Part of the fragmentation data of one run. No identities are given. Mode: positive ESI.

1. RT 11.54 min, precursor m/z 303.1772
84.9592 Th, 8
85.0636 Th, 6
88.0376 Th, 4
96.0797 Th, 8
99.0779 Th, 7
147.1149 Th, 6
155.0840 Th, 5
159.0294 Th, 8
172.8609 Th, 10
181.0854 Th, 5
189.0420 Th, 7
210.9588 Th, 3
211.0002 Th, 6
221.1288 Th, 2
228.1486 Th, 4
233.0668 Th, 4
237.1088 Th, 8
237.7397 Th, 3
243.1120 Th, 6
273.1000 Th, 4
277.0972 Th, 9
303.1759 Th, 100

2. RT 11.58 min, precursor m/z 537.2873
60.9218 Th, 1
80.9462 Th, 2
123.1125 Th, 4
196.8817 Th, 2
229.0451 Th, 2
242.8025 Th, 1
304.3665 Th, 8
320.8590 Th, 3
323.2958 Th, 1
325.0366 Th, 1
338.8163 Th, 1
345.6577 Th, 1
367.0381 Th, 6
396.0728 Th, 2
479.2384 Th, 6
479.6603 Th, 1
480.2515 Th, 3
497.8299 Th, 2
514.3843 Th, 1
520.3347 Th, 1
537.2851 Th, 100

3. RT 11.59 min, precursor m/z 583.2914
226.8357 Th, 2
249.0684 Th, 1
249.1073 Th, 2
322.8823 Th, 2
351.1848 Th, 2
384.9166 Th, 3
396.9869 Th, 1
409.7931 Th, 2
410.9876 Th, 3
411.0995 Th, 2
439.1684 Th, 2
439.5300 Th, 3
466.0093 Th, 2
466.8894 Th, 2
493.9763 Th, 1
502.6969 Th, 1
525.2890 Th, 3
526.2794 Th, 4
548.7072 Th, 2
549.0222 Th, 1
549.1364 Th, 3
583.2918 Th, 100

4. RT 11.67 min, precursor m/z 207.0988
75.0186 Th, 100
84.9598 Th, 34
85.0573 Th, 5
97.9453 Th, 32
97.9695 Th, 4
100.0749 Th, 29
100.9991 Th, 25
107.0832 Th, 40
117.9904 Th, 19
126.9502 Th, 17
139.0595 Th, 36
139.8882 Th, 13
145.0500 Th, 19
148.0843 Th, 86
148.1512 Th, 4
149.0590 Th, 35
192.1337 Th, 5
199.1122 Th, 10

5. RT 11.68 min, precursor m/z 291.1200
62.9809 Th, 19
84.0781 Th, 31
87.0424 Th, 39
89.0607 Th, 48
103.0933 Th, 34
137.9624 Th, 15
139.1080 Th, 28
145.0177 Th, 86
159.9978 Th, 19
162.0639 Th, 24
168.8623 Th, 22
174.0706 Th, 26
190.0922 Th, 21
205.0937 Th, 27
227.0990 Th, 42
233.0660 Th, 100
240.1121 Th, 28
246.1104 Th, 19
259.0858 Th, 16
271.1293 Th, 21
277.0932 Th, 64
291.1182 Th, 80

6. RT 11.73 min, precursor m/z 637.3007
133.0827 Th, 6
504.9713 Th, 9
569.3121 Th, 100
570.3135 Th, 35
571.3219 Th, 19

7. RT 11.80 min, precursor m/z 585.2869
123.1140 Th, 2
129.9867 Th, 6
243.0597 Th, 4
277.0961 Th, 1
314.1559 Th, 3
342.6822 Th, 1
344.0441 Th, 1
378.9843 Th, 2
384.9561 Th, 3
386.6638 Th, 1
387.9237 Th, 1
389.7928 Th, 4
451.8201 Th, 2
482.6694 Th, 2
499.7006 Th, 2
520.9058 Th, 2
523.7084 Th, 1
532.7281 Th, 1
563.8271 Th, 1
567.1368 Th, 1
582.7888 Th, 1
585.2872 Th, 100

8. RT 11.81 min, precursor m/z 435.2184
121.0649 Th, 4
191.0649 Th, 3
211.0582 Th, 3
213.0473 Th, 4
213.9671 Th, 5
227.1389 Th, 6
247.2068 Th, 4
277.0287 Th, 2
279.0029 Th, 2
315.0494 Th, 7
315.7341 Th, 5
318.0021 Th, 3
319.1111 Th, 2
339.8352 Th, 1
345.1534 Th, 2
365.2633 Th, 3
370.0461 Th, 2
376.7361 Th, 6
396.7915 Th, 1
403.0850 Th, 1
432.9828 Th, 1
435.2192 Th, 100

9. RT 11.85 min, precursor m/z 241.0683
81.0684 Th, 100
83.0838 Th, 56
83.1110 Th, 4
92.9472 Th, 38
100.9890 Th, 60
109.1045 Th, 28
109.1230 Th, 4
111.0727 Th, 25
111.0822 Th, 16
111.1423 Th, 5
146.1523 Th, 9
183.1000 Th, 28
183.1314 Th, 4
197.1245 Th, 27
198.1861 Th, 72
198.2410 Th, 4
209.1111 Th, 31
215.2376 Th, 14
241.0715 Th, 16

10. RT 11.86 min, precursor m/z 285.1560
68.0100 Th, 67
68.9307 Th, 19
81.0676 Th, 29
83.0503 Th, 100
83.0879 Th, 8
87.0514 Th, 7
96.0494 Th, 7
101.0596 Th, 67
117.0742 Th, 28
123.1173 Th, 70
129.0686 Th, 69
133.0850 Th, 52
138.0908 Th, 16
154.0914 Th, 27
155.0663 Th, 18
155.8216 Th, 13
173.0950 Th, 8
199.0015 Th, 49
201.1555 Th, 18
207.0315 Th, 54
217.1240 Th, 22
225.1150 Th, 29

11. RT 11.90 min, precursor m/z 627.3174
84.0821 Th, 2
166.1569 Th, 5
166.1893 Th, 1
167.0067 Th, 2
309.8088 Th, 1
366.9972 Th, 2
440.7766 Th, 1
454.7840 Th, 4
455.0273 Th, 2
456.8658 Th, 1
470.7699 Th, 2
492.8948 Th, 1
496.2488 Th, 4
505.7522 Th, 3
531.2929 Th, 1
565.7023 Th, 4
566.9551 Th, 2
569.3092 Th, 1
570.3176 Th, 2
580.9397 Th, 1
595.2389 Th, 4
627.3171 Th, 100

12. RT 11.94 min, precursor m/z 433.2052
80.9459 Th, 4
91.0519 Th, 5
130.0848 Th, 5
155.0678 Th, 5
155.2019 Th, 2
162.0733 Th, 3
247.0459 Th, 3
279.8851 Th, 2
285.1043 Th, 3
286.0634 Th, 4
297.0359 Th, 4
317.1239 Th, 2
331.1821 Th, 2
332.1714 Th, 4
354.8350 Th, 2
375.1983 Th, 4
377.1192 Th, 2
377.1836 Th, 1
389.1785 Th, 3
390.1329 Th, 2
393.0039 Th, 2
433.2039 Th, 100

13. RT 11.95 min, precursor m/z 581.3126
123.1128 Th, 3
145.0609 Th, 7
227.0626 Th, 9
260.8306 Th, 10
272.8848 Th, 2
278.8902 Th, 1
290.9444 Th, 5
335.1949 Th, 1
354.1411 Th, 2
378.8279 Th, 2
406.8430 Th, 4
432.0345 Th, 4
437.2485 Th, 3
443.2373 Th, 1
475.7805 Th, 2
480.7662 Th, 4
493.8174 Th, 1
521.9536 Th, 10
523.2669 Th, 9
544.9177 Th, 3
553.9504 Th, 3
581.3109 Th, 100

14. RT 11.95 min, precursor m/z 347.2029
81.0725 Th, 9
145.0153 Th, 10
189.0441 Th, 64
202.1056 Th, 13
205.8218 Th, 11
213.1098 Th, 9
215.0584 Th, 23
233.0678 Th, 40
236.0940 Th, 13
243.2113 Th, 7
246.1475 Th, 9
259.0856 Th, 11
261.0887 Th, 11
261.1447 Th, 7
277.0954 Th, 15
286.1709 Th, 9
286.2004 Th, 12
303.1033 Th, 9
313.8951 Th, 8
332.1531 Th, 22
332.1828 Th, 18
347.2027 Th, 100

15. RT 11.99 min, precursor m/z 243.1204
64.0172 Th, 14
81.0564 Th, 35
89.0402 Th, 5
93.9723 Th, 22
97.9799 Th, 20
98.0374 Th, 5
98.9359 Th, 11
101.9414 Th, 20
116.9985 Th, 15
125.0955 Th, 11
127.0372 Th, 16
137.0957 Th, 9
143.0106 Th, 9
150.9619 Th, 9
160.9902 Th, 100
161.1248 Th, 9
161.1996 Th, 5
169.0823 Th, 12
199.0625 Th, 9
243.1237 Th, 19

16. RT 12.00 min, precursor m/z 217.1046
61.0376 Th, 31
72.0797 Th, 50
83.0471 Th, 22
84.9581 Th, 41
84.9970 Th, 38
91.0540 Th, 83
92.0582 Th, 30
108.9604 Th, 71
109.0982 Th, 65
132.9733 Th, 100
133.9708 Th, 40
134.9694 Th, 65
136.9302 Th, 68
139.8786 Th, 15
144.0791 Th, 35
149.0187 Th, 85
158.1498 Th, 27
175.0005 Th, 50
176.9619 Th, 20
194.9670 Th, 26
200.2027 Th, 24
217.1078 Th, 79

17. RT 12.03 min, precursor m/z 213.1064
61.0395 Th, 21
72.0028 Th, 16
87.0142 Th, 27
93.0703 Th, 21
101.0022 Th, 11
105.9090 Th, 14
114.0238 Th, 100
114.0512 Th, 11
114.1000 Th, 6
115.0279 Th, 7
123.1306 Th, 4
124.0055 Th, 26
137.0956 Th, 16
139.0698 Th, 11
139.9631 Th, 25
155.0601 Th, 17
157.0357 Th, 14
198.0002 Th, 31
213.1047 Th, 45

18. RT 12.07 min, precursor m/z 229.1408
70.0581 Th, 7
81.0712 Th, 100
97.0646 Th, 21
102.0906 Th, 37
102.1230 Th, 12
107.0718 Th, 29
113.9619 Th, 20
126.9325 Th, 26
126.9626 Th, 4
143.0813 Th, 30
163.0847 Th, 35
203.0679 Th, 18
229.1408 Th, 69

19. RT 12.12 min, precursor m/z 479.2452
136.0581 Th, 3
144.0014 Th, 3
202.1074 Th, 7
221.1895 Th, 2
246.1112 Th, 7
291.1185 Th, 5
296.9688 Th, 2
309.0089 Th, 4
310.0622 Th, 2
317.1450 Th, 2
346.0015 Th, 3
370.9722 Th, 2
392.7110 Th, 2
394.7514 Th, 3
404.9554 Th, 2
407.1056 Th, 2
416.7287 Th, 2
421.2386 Th, 4
435.2217 Th, 3
444.6959 Th, 2
464.1672 Th, 2
479.2471 Th, 100

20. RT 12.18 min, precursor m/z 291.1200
78.0519 Th, 2
82.9433 Th, 9
90.9770 Th, 5
101.0638 Th, 8
102.0933 Th, 25
102.1406 Th, 3
121.9935 Th, 13
124.9384 Th, 8
136.0766 Th, 8
145.0452 Th, 9
153.8757 Th, 17
160.0325 Th, 11
160.1316 Th, 13
178.0311 Th, 7
179.1058 Th, 9
187.0614 Th, 9
190.9059 Th, 4
206.9289 Th, 10
207.0717 Th, 8
232.9495 Th, 7
247.1327 Th, 8
291.1205 Th, 100

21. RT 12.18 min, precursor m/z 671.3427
216.0989 Th, 12
342.1928 Th, 2
344.8568 Th, 8
372.3413 Th, 3
376.8240 Th, 4
401.7713 Th, 7
409.7994 Th, 13
418.7520 Th, 2
470.9412 Th, 9
555.9321 Th, 6
580.6934 Th, 5
581.1409 Th, 3
581.6907 Th, 9
586.6979 Th, 2
592.8826 Th, 1
613.3380 Th, 12
614.3359 Th, 4
631.7210 Th, 7
641.2007 Th, 5
654.1590 Th, 6
667.4156 Th, 5
671.3470 Th, 100

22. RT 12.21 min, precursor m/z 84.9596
81.4972 Th, 13
81.9379 Th, 100
81.9604 Th, 12
81.9782 Th, 6

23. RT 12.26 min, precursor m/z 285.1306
87.9365 Th, 3
91.0538 Th, 32
110.9590 Th, 17
125.0529 Th, 4
127.9541 Th, 23
139.9922 Th, 17
150.8919 Th, 16
159.0891 Th, 3
170.8656 Th, 13
175.1094 Th, 12
177.0639 Th, 16
177.0905 Th, 23
178.8739 Th, 7
209.1167 Th, 12
213.1367 Th, 13
215.1226 Th, 5
218.1735 Th, 4
223.1759 Th, 14
253.1288 Th, 10
253.2973 Th, 7
254.0736 Th, 14
285.1308 Th, 100

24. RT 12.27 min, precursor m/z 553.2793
84.0774 Th, 2
84.0942 Th, 1
89.0559 Th, 1
103.0322 Th, 1
216.1195 Th, 2
226.1405 Th, 1
326.2018 Th, 1
350.1417 Th, 1
367.7547 Th, 6
385.0587 Th, 2
387.0151 Th, 2
401.9947 Th, 1
439.0431 Th, 3
478.9572 Th, 1
480.9640 Th, 1
487.0410 Th, 1
499.9059 Th, 2
509.9572 Th, 2
522.9611 Th, 1
537.4442 Th, 1
537.9520 Th, 2
553.2805 Th, 100

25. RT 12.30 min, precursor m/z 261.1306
96.0877 Th, 13
99.0429 Th, 19
99.0698 Th, 2
128.0496 Th, 6
129.0573 Th, 7
131.8383 Th, 4
135.0110 Th, 21
156.8868 Th, 5
159.0293 Th, 1
179.9366 Th, 11
180.9488 Th, 2
203.1946 Th, 2
204.1752 Th, 4
205.0464 Th, 5
212.8540 Th, 3
239.0233 Th, 10
261.1309 Th, 100

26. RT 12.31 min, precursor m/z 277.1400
75.0246 Th, 21
80.9481 Th, 100
84.9608 Th, 38
120.9869 Th, 41
134.8512 Th, 9
171.1056 Th, 8
179.2272 Th, 6
179.9941 Th, 13
191.0121 Th, 16
193.0256 Th, 10
201.8650 Th, 8
203.0504 Th, 15
233.2215 Th, 9
233.9514 Th, 8
243.0247 Th, 19
245.1359 Th, 70
245.1780 Th, 8
249.1093 Th, 11
277.1403 Th, 18

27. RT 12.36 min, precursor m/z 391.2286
123.1129 Th, 4
140.9566 Th, 2
145.0162 Th, 5
160.0403 Th, 7
184.1658 Th, 3
191.0671 Th, 3
198.9539 Th, 2
199.0923 Th, 4
229.9679 Th, 3
233.0689 Th, 2
263.1234 Th, 4
273.0524 Th, 2
289.1380 Th, 5
307.8827 Th, 4
311.1059 Th, 2
315.1537 Th, 2
326.8432 Th, 6
332.1850 Th, 5
353.8392 Th, 5
360.1886 Th, 2
375.1932 Th, 6
391.2304 Th, 100

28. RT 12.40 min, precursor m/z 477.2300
85.0263 Th, 5
195.1199 Th, 3
201.8773 Th, 2
219.0962 Th, 4
233.0903 Th, 2
274.0543 Th, 2
299.1053 Th, 2
301.0482 Th, 2
302.3020 Th, 2
305.1527 Th, 5
344.1584 Th, 2
346.1468 Th, 3
370.4411 Th, 4
389.1747 Th, 4
403.0094 Th, 2
414.8440 Th, 3
419.2253 Th, 1
421.1772 Th, 2
436.1948 Th, 2
438.2043 Th, 1
469.3990 Th, 1
477.2296 Th, 100

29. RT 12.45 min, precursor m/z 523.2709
210.0245 Th, 4
265.1028 Th, 1
338.9741 Th, 2
341.7807 Th, 1
342.0650 Th, 4
361.0650 Th, 3
362.6870 Th, 1
373.9902 Th, 1
427.9143 Th, 1
431.0287 Th, 2
433.0248 Th, 1
458.7121 Th, 1
463.0233 Th, 2
465.8328 Th, 2
467.0134 Th, 2
475.3296 Th, 2
479.9392 Th, 1
482.9784 Th, 3
501.7443 Th, 2
507.0605 Th, 1
521.7281 Th, 2
523.2703 Th, 100

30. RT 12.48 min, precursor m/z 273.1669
75.0246 Th, 3
76.9276 Th, 3
86.0323 Th, 11
96.0571 Th, 7
113.0839 Th, 2
116.0702 Th, 6
118.9714 Th, 3
124.9878 Th, 6
129.0716 Th, 3
153.0910 Th, 6
157.8969 Th, 9
165.0814 Th, 7
184.0376 Th, 4
184.9636 Th, 1
192.9762 Th, 5
210.8761 Th, 2
215.2376 Th, 2
225.2872 Th, 3
229.1156 Th, 2
256.1501 Th, 3
257.0756 Th, 5
273.1665 Th, 100

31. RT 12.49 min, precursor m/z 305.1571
89.0591 Th, 23
102.0531 Th, 17
107.9652 Th, 14
120.0825 Th, 21
120.1179 Th, 3
136.0715 Th, 2
145.0983 Th, 16
149.0544 Th, 9
150.0201 Th, 17
162.9830 Th, 7
167.9218 Th, 3
201.0748 Th, 5
217.1205 Th, 10
227.7355 Th, 5
230.0530 Th, 16
230.0818 Th, 3
255.8411 Th, 9
258.1702 Th, 9
259.0885 Th, 8
259.1281 Th, 7
289.1353 Th, 11
305.1544 Th, 100

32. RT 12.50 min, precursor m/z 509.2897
82.9435 Th, 3
109.0176 Th, 1
116.0723 Th, 7
168.1373 Th, 2
207.7887 Th, 3
217.1038 Th, 7
270.9688 Th, 2
303.2025 Th, 8
341.1384 Th, 2
343.2115 Th, 5
362.9204 Th, 6
362.9575 Th, 2
398.3607 Th, 3
400.9182 Th, 9
412.6864 Th, 2
443.1516 Th, 2
446.7887 Th, 8
452.3410 Th, 1
472.9785 Th, 1
478.2243 Th, 2
487.3101 Th, 2
509.2905 Th, 100

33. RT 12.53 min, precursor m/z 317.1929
95.0845 Th, 5
123.1154 Th, 3
167.0391 Th, 7
175.0734 Th, 5
196.8307 Th, 7
196.8702 Th, 1
199.0756 Th, 13
199.1359 Th, 1
203.1770 Th, 2
213.7664 Th, 2
214.7502 Th, 1
232.9893 Th, 5
258.9244 Th, 1
259.1487 Th, 1
260.0057 Th, 1
261.1116 Th, 10
272.1173 Th, 5
281.8491 Th, 11
313.0424 Th, 1
317.1918 Th, 100

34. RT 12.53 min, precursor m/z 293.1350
60.0432 Th, 32
89.0593 Th, 25
90.9756 Th, 34
139.0330 Th, 28
152.9028 Th, 64
160.1261 Th, 23
187.9481 Th, 8
188.9183 Th, 16
193.0911 Th, 28
202.0133 Th, 15
204.9027 Th, 42
209.0758 Th, 30
214.7639 Th, 6
218.0069 Th, 6
233.1116 Th, 8
235.0877 Th, 22
237.1073 Th, 15
251.0723 Th, 6
257.0255 Th, 19
260.7304 Th, 9
277.1382 Th, 42
293.1345 Th, 100

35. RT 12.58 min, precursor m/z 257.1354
80.0480 Th, 51
83.0472 Th, 16
107.0878 Th, 9
109.9801 Th, 36
174.9916 Th, 40
221.0219 Th, 14
257.1336 Th, 100

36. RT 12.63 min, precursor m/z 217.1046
70.0655 Th, 100
70.1013 Th, 5
71.0873 Th, 42
75.0260 Th, 52
80.9463 Th, 18
83.0470 Th, 27
86.9588 Th, 46
110.0690 Th, 50
110.0883 Th, 11
119.9845 Th, 24
120.0780 Th, 10
136.9319 Th, 47
142.1218 Th, 8
154.0312 Th, 91
155.0662 Th, 37
164.0829 Th, 21
173.0775 Th, 62

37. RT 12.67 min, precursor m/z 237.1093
92.0473 Th, 73
92.0753 Th, 4
107.0686 Th, 84
135.0787 Th, 100
135.1301 Th, 4
136.9288 Th, 37
137.0952 Th, 30
155.9872 Th, 21
165.0029 Th, 6
175.1492 Th, 28
175.1744 Th, 5
193.0861 Th, 41
193.9856 Th, 30
194.1256 Th, 21
198.0385 Th, 47

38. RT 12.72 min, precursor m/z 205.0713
73.0643 Th, 82
101.0576 Th, 34
134.0444 Th, 25
140.9615 Th, 86
141.0140 Th, 5
164.0567 Th, 57
164.9458 Th, 100
166.9886 Th, 11
172.9189 Th, 6

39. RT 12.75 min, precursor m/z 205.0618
71.0471 Th, 80
118.9209 Th, 100
132.0846 Th, 43
187.1510 Th, 7
191.2061 Th, 8

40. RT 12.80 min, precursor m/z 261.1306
85.0625 Th, 9
100.0481 Th, 18
100.9898 Th, 20
107.0843 Th, 30
107.1120 Th, 4
107.1296 Th, 2
114.8737 Th, 4
116.8832 Th, 2
118.0628 Th, 14
128.0533 Th, 17
146.1152 Th, 6
147.0400 Th, 22
160.9155 Th, 9
171.0686 Th, 18
171.1002 Th, 3
193.0466 Th, 2
200.1981 Th, 14
201.2030 Th, 8
204.9058 Th, 6
215.0365 Th, 12
219.2427 Th, 2
261.1300 Th, 100

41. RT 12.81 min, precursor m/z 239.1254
60.0814 Th, 96
84.9591 Th, 100
111.0437 Th, 32
123.0411 Th, 54
123.1095 Th, 6
137.1835 Th, 7
151.0314 Th, 36
166.0460 Th, 5
171.9836 Th, 19
179.0657 Th, 56
181.0861 Th, 18
197.0578 Th, 30
197.8466 Th, 14
208.9513 Th, 51
208.9798 Th, 13

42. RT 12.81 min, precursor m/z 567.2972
226.9504 Th, 3
279.1530 Th, 1
307.1032 Th, 1
322.8792 Th, 1
334.9996 Th, 4
369.2353 Th, 2
385.0473 Th, 6
388.0298 Th, 1
478.9682 Th, 2
480.2511 Th, 3
480.4762 Th, 2
481.2142 Th, 4
486.9139 Th, 1
492.2297 Th, 2
505.3306 Th, 1
510.2668 Th, 1
510.9861 Th, 2
522.5909 Th, 1
525.3834 Th, 1
549.7167 Th, 2
561.2416 Th, 4
567.2951 Th, 100

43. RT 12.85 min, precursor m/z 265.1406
66.9515 Th, 13
83.0195 Th, 95
109.0657 Th, 74
109.0985 Th, 8
127.0722 Th, 9
139.0740 Th, 40
151.0342 Th, 70
158.8748 Th, 48
162.1325 Th, 94
164.9604 Th, 9
177.0503 Th, 25
183.0620 Th, 8
189.1120 Th, 100
200.9342 Th, 14
209.0457 Th, 20
216.1028 Th, 98
216.1432 Th, 9
218.9539 Th, 38
220.1024 Th, 81
248.1230 Th, 43
249.1485 Th, 76
265.1423 Th, 70

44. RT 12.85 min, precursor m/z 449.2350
80.9476 Th, 7
170.9789 Th, 8
189.0405 Th, 8
196.9593 Th, 8
216.1220 Th, 3
219.0929 Th, 15
230.9563 Th, 11
290.0241 Th, 9
295.0804 Th, 3
314.1968 Th, 3
341.7723 Th, 3
341.8318 Th, 8
365.1443 Th, 6
378.2126 Th, 5
391.1449 Th, 3
392.1841 Th, 4
393.2448 Th, 3
404.2217 Th, 2
406.1827 Th, 3
424.2979 Th, 3
434.2214 Th, 4
449.2343 Th, 100

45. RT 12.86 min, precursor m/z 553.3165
251.9537 Th, 8
287.1376 Th, 9
288.9220 Th, 15
291.0798 Th, 7
300.8046 Th, 3
320.9418 Th, 2
337.9730 Th, 6
351.9223 Th, 5
369.9116 Th, 8
383.1917 Th, 2
400.7150 Th, 5
422.8391 Th, 2
438.3043 Th, 8
459.1372 Th, 4
490.8481 Th, 3
491.7610 Th, 3
512.6840 Th, 5
516.9061 Th, 5
532.0134 Th, 2
535.2787 Th, 5
537.3143 Th, 2
553.3162 Th, 100

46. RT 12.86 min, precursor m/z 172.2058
60.0805 Th, 26
72.0735 Th, 3
72.9364 Th, 41
72.9528 Th, 11
85.9430 Th, 54
86.9507 Th, 20
88.0212 Th, 31
90.9019 Th, 45
92.9655 Th, 31
96.9607 Th, 8
100.9312 Th, 35
101.9402 Th, 22
102.0633 Th, 7
112.8910 Th, 3
114.9929 Th, 8
130.9426 Th, 55
130.9891 Th, 3
172.2033 Th, 100

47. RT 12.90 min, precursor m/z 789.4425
86.9217 Th, 2
307.6872 Th, 2
506.7098 Th, 6
518.8047 Th, 14
528.2084 Th, 4
581.0742 Th, 7
596.8544 Th, 4
643.7310 Th, 3
673.8471 Th, 2
695.7156 Th, 4
701.9235 Th, 2
701.9879 Th, 3
717.8926 Th, 4
729.0602 Th, 9
741.5764 Th, 6
743.3317 Th, 2
745.8856 Th, 2
752.7216 Th, 2
754.4330 Th, 4
773.2762 Th, 4
787.6044 Th, 20
789.4394 Th, 100

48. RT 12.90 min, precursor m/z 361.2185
69.0698 Th, 8
81.0721 Th, 3
89.0586 Th, 6
97.0994 Th, 5
112.9888 Th, 5
129.0097 Th, 7
152.0572 Th, 16
159.0316 Th, 4
168.1357 Th, 9
179.0677 Th, 11
203.9430 Th, 2
204.8942 Th, 2
214.9147 Th, 7
227.1276 Th, 10
228.1880 Th, 1
263.1265 Th, 4
274.1433 Th, 1
285.1410 Th, 2
294.3127 Th, 1
300.9453 Th, 4
329.1588 Th, 4
361.2172 Th, 100

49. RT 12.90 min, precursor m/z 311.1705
84.9575 Th, 24
85.9966 Th, 36
90.9772 Th, 54
92.9046 Th, 19
120.1217 Th, 13
131.0025 Th, 70
135.0018 Th, 78
149.0581 Th, 61
153.0626 Th, 23
159.0782 Th, 33
181.0435 Th, 25
197.9180 Th, 100
222.1164 Th, 84
223.0934 Th, 39
235.8754 Th, 40
236.8797 Th, 30
253.1425 Th, 27
253.9025 Th, 82
254.8650 Th, 15
255.0820 Th, 20
279.1584 Th, 49
288.2171 Th, 70

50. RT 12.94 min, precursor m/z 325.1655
84.9580 Th, 68
89.0582 Th, 95
101.0594 Th, 43
123.0419 Th, 25
133.0654 Th, 46
137.0540 Th, 41
139.0368 Th, 35
139.1119 Th, 38
164.8706 Th, 48
166.1218 Th, 58
175.0296 Th, 34
188.1095 Th, 36
205.0822 Th, 62
211.0930 Th, 27
224.9101 Th, 49
225.1100 Th, 60
250.9081 Th, 84
265.1375 Th, 47
293.1284 Th, 100
295.1091 Th, 55
295.1443 Th, 43
311.2025 Th, 40

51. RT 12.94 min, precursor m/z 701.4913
80.9459 Th, 9
90.9769 Th, 12
113.9007 Th, 2
347.0334 Th, 2
472.9397 Th, 2
475.0091 Th, 5
535.8320 Th, 4
548.8736 Th, 3
572.6070 Th, 5
587.8018 Th, 10
588.7980 Th, 3
613.0182 Th, 6
619.7714 Th, 1
622.6011 Th, 6
634.1013 Th, 1
635.8996 Th, 5
636.6126 Th, 3
639.1707 Th, 2
655.7371 Th, 3
656.4664 Th, 2
686.1882 Th, 8
701.4935 Th, 100

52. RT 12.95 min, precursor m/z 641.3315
71.8929 Th, 5
80.9479 Th, 12
133.0834 Th, 13
226.9482 Th, 13
253.8459 Th, 4
260.1082 Th, 11
323.8577 Th, 8
344.1238 Th, 8
357.2102 Th, 5
363.2773 Th, 21
363.4231 Th, 7
375.0678 Th, 12
392.2138 Th, 3
449.7696 Th, 4
483.8012 Th, 8
563.0213 Th, 12
575.0330 Th, 9
596.6196 Th, 8
613.0974 Th, 4
623.7620 Th, 5
637.8301 Th, 5
641.3340 Th, 100

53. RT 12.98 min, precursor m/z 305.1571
86.9739 Th, 13
107.0487 Th, 25
107.0935 Th, 2
115.0526 Th, 4
130.9917 Th, 21
131.0294 Th, 1
159.2005 Th, 1
164.9636 Th, 3
172.9505 Th, 13
185.8972 Th, 6
189.0675 Th, 28
189.1292 Th, 1
212.9158 Th, 6
217.8709 Th, 12
231.8651 Th, 8
246.2176 Th, 4
251.1222 Th, 4
260.3258 Th, 2
261.1040 Th, 7
290.1407 Th, 11
298.0923 Th, 2
305.1556 Th, 100

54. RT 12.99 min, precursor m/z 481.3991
90.9773 Th, 9
123.1185 Th, 12
140.1440 Th, 23
141.1439 Th, 9
159.1222 Th, 3
177.1278 Th, 5
216.8954 Th, 5
280.8795 Th, 4
309.1605 Th, 7
329.1077 Th, 7
338.9752 Th, 4
342.2628 Th, 12
347.8091 Th, 6
355.0829 Th, 4
380.2192 Th, 3
411.1996 Th, 2
424.4811 Th, 3
434.9557 Th, 5
436.1690 Th, 3
445.8023 Th, 2
463.2181 Th, 12
481.3978 Th, 100

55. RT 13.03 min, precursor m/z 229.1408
70.0652 Th, 28
70.0876 Th, 3
73.0638 Th, 15
73.0884 Th, 24
84.9590 Th, 32
85.0632 Th, 16
94.0665 Th, 41
94.0825 Th, 10
94.0941 Th, 4
96.9586 Th, 7
111.0425 Th, 11
111.8915 Th, 11
133.1020 Th, 25
143.8891 Th, 4
152.1422 Th, 13
153.1410 Th, 4
156.8871 Th, 11
164.8989 Th, 18
169.0995 Th, 11
176.1061 Th, 7
190.9412 Th, 10
229.1419 Th, 100

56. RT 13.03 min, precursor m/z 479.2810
80.9486 Th, 4
90.9770 Th, 2
123.1147 Th, 4
140.1433 Th, 18
223.0942 Th, 2
225.0714 Th, 2
239.2659 Th, 3
240.9173 Th, 3
261.8938 Th, 2
264.0281 Th, 4
310.1233 Th, 3
317.0450 Th, 5
319.1141 Th, 2
338.9544 Th, 8
341.0035 Th, 5
343.2625 Th, 6
382.7996 Th, 2
405.1505 Th, 3
446.7941 Th, 2
448.2212 Th, 4
456.2110 Th, 2
479.2806 Th, 100

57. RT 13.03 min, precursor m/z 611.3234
90.9759 Th, 7
189.0722 Th, 9
307.1715 Th, 14
309.2110 Th, 6
327.9326 Th, 9
340.8574 Th, 10
340.9071 Th, 1
416.9835 Th, 5
437.1097 Th, 6
440.6749 Th, 2
484.7671 Th, 4
495.0218 Th, 5
517.0460 Th, 3
544.7189 Th, 2
549.8293 Th, 3
550.7079 Th, 3
557.8702 Th, 1
565.8721 Th, 6
577.6276 Th, 4
581.2257 Th, 2
583.7629 Th, 6
611.3212 Th, 100

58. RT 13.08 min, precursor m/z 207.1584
84.9574 Th, 49
84.9828 Th, 5
89.0595 Th, 65
93.0684 Th, 100
93.1260 Th, 4
126.9475 Th, 48
126.9817 Th, 48
132.0980 Th, 33
157.0140 Th, 31
164.9375 Th, 22

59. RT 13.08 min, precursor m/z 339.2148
80.9467 Th, 28
81.0686 Th, 43
82.9450 Th, 7
100.1124 Th, 16
123.0415 Th, 28
124.0424 Th, 14
139.0775 Th, 16
152.9940 Th, 7
165.0878 Th, 4
193.0829 Th, 11
208.0961 Th, 10
217.8647 Th, 22
221.0861 Th, 3
237.1169 Th, 12
251.1581 Th, 12
252.8903 Th, 7
267.1577 Th, 7
279.8303 Th, 4
281.1361 Th, 4
293.0435 Th, 3
321.2025 Th, 8
339.2136 Th, 100

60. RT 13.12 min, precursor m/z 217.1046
80.9461 Th, 37
82.9435 Th, 70
83.0484 Th, 83
86.0956 Th, 46
89.0208 Th, 48
89.0555 Th, 5
93.9723 Th, 61
97.0859 Th, 33
111.0406 Th, 100
114.9695 Th, 52
120.9788 Th, 91
121.0178 Th, 6
121.0999 Th, 42
121.1272 Th, 11
126.0749 Th, 7
135.0436 Th, 84
141.9193 Th, 79
141.9447 Th, 10
141.9684 Th, 5
174.0894 Th, 8
176.1385 Th, 30
184.1708 Th, 15

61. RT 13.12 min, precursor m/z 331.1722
82.0623 Th, 45
82.9436 Th, 16
84.9578 Th, 23
97.1003 Th, 48
110.1014 Th, 13
125.9259 Th, 12
174.0243 Th, 10
192.0873 Th, 33
197.1499 Th, 50
197.2112 Th, 3
227.1045 Th, 29
227.1485 Th, 4
233.1122 Th, 25
240.1325 Th, 3
245.1290 Th, 5
266.7416 Th, 3
273.0480 Th, 10
286.1799 Th, 5
286.7169 Th, 3
287.2704 Th, 6
331.1723 Th, 100

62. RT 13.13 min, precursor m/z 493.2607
90.9737 Th, 6
193.0672 Th, 4
199.1071 Th, 1
207.0965 Th, 6
215.9930 Th, 4
253.0712 Th, 8
289.0484 Th, 1
298.1967 Th, 3
327.0738 Th, 7
327.1256 Th, 1
331.7883 Th, 4
361.7491 Th, 3
361.8396 Th, 2
403.7811 Th, 1
432.3047 Th, 1
435.2552 Th, 9
435.6978 Th, 11
457.8928 Th, 1
491.0690 Th, 1
491.2346 Th, 2
493.2609 Th, 100

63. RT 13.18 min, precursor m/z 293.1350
69.9358 Th, 6
84.0790 Th, 59
107.0827 Th, 66
107.1148 Th, 7
123.0404 Th, 100
141.1086 Th, 24
148.1096 Th, 48
148.1400 Th, 7
152.1064 Th, 62
152.1464 Th, 6
160.1299 Th, 26
165.0497 Th, 29
181.0831 Th, 22
186.1625 Th, 5
207.0900 Th, 41
208.0207 Th, 8
210.0780 Th, 13
217.2687 Th, 11
234.9688 Th, 5
237.1091 Th, 23
293.1318 Th, 60

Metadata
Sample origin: Homo sapiens
Acquired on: 6540 Q-TOF LC/MS
Preparation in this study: Intracellular metabolites extracted with cold acetonitrile/water and methanol:ACN:water; HSS T3 C18 reversed-phase UPLC, Agilent 6540 Q-TOF, positive mode, data-dependent MS/MS.
Material: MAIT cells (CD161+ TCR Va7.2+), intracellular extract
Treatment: IL-12/IL-18 cytokines
Time: 16 h
Title: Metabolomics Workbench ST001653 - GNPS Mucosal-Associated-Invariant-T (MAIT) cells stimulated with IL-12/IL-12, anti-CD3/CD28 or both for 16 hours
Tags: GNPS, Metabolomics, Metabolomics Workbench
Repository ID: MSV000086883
